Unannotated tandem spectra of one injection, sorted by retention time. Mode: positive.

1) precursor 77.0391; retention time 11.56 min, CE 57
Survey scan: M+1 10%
50.0153/23; 51.0232/100; 53.0388/17; 69.5719/5; 73.0499/5; 77.0385/32

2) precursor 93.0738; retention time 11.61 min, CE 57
53.4366/98; 74.3328/100

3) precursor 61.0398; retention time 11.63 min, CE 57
52.4308/2; 55.9364/2; 61.0398/100

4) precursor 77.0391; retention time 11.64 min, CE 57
50.0154/22; 50.1668/4; 51.0232/100; 53.0389/22; 57.5559/4; 60.0868/4; 72.5069/5; 77.0386/38

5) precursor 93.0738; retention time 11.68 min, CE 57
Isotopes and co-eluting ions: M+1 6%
50.7693/69; 65.9295/67; 71.0730/100; 73.5321/74; 80.7121/71; 88.4703/70

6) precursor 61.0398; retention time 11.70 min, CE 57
61.0398/100; 61.0844/2

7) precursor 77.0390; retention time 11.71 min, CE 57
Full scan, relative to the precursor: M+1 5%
50.0154/21; 51.0232/100; 53.0389/23; 59.1730/6; 70.3247/5; 77.0387/38

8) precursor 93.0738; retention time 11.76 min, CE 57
54.5858/92; 65.6585/100; 73.6149/88; 81.4323/98; 84.0121/87; 86.8915/93

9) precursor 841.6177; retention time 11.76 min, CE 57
454.2327/20; 631.3381/24; 754.7651/23; 777.1243/25; 794.4007/100; 795.3966/41; 809.0352/19; 823.1353/19; 829.7583/24; 834.0286/20

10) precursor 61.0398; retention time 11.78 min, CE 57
50.6311/2; 57.0041/2; 61.0398/100

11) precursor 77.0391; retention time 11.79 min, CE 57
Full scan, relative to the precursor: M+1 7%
50.0155/18; 51.0232/100; 53.0390/14; 57.3492/4; 57.7918/5; 77.0387/32

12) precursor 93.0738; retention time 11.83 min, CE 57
51.3505/79; 93.0738/100

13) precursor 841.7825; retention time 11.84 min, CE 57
628.2705/17; 631.3368/27; 765.3176/22; 767.3173/18; 768.6152/28; 792.9521/17; 794.4003/100; 795.3987/30; 816.4088/16; 839.3131/19

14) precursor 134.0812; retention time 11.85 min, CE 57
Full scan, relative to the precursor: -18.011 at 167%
56.0221/35; 70.0607/34; 70.0654/100; 73.0285/89; 88.0761/82; 92.9004/40; 104.9121/46; 108.1147/38; 111.0276/35

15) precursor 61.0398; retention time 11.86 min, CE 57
61.0398/100

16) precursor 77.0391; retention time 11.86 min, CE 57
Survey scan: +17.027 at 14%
50.0154/20; 51.0232/100; 53.0388/27; 77.0386/35

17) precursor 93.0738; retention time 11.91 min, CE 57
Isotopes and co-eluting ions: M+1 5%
58.1655/80; 70.2805/91; 75.4548/76; 76.7104/100

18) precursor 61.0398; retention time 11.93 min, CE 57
61.0398/100

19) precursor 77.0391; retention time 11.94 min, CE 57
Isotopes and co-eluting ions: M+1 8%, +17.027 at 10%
50.0153/20; 51.0232/100; 53.0389/22; 59.5074/4; 77.0386/36

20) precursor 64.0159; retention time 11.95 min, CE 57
53.0679/87; 58.1009/100

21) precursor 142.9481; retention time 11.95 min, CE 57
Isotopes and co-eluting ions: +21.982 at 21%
56.9424/81; 83.9880/64; 84.0832/63; 95.0491/100

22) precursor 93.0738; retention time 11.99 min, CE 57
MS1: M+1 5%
63.1416/100; 66.3728/96; 72.4521/90; 76.5794/87; 78.0667/98

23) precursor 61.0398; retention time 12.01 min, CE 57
61.0398/100

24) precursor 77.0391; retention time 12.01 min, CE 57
50.0154/26; 51.0232/100; 51.8708/6; 53.0389/20; 77.0386/43

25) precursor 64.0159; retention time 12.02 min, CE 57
50.5694/81; 52.2033/80; 52.8191/91; 55.4986/89; 56.5883/80; 57.4645/100; 59.2090/79; 59.5380/76; 62.2437/94; 64.0139/78

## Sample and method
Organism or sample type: Homo sapiens
Mass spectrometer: Thermo Q Exactive HF hybrid Orbitrap
Time: 4 days
Material: A549 cells
Treatment: mock infection (DMEM only)
Strain: A549
Run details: genotype: Human
Data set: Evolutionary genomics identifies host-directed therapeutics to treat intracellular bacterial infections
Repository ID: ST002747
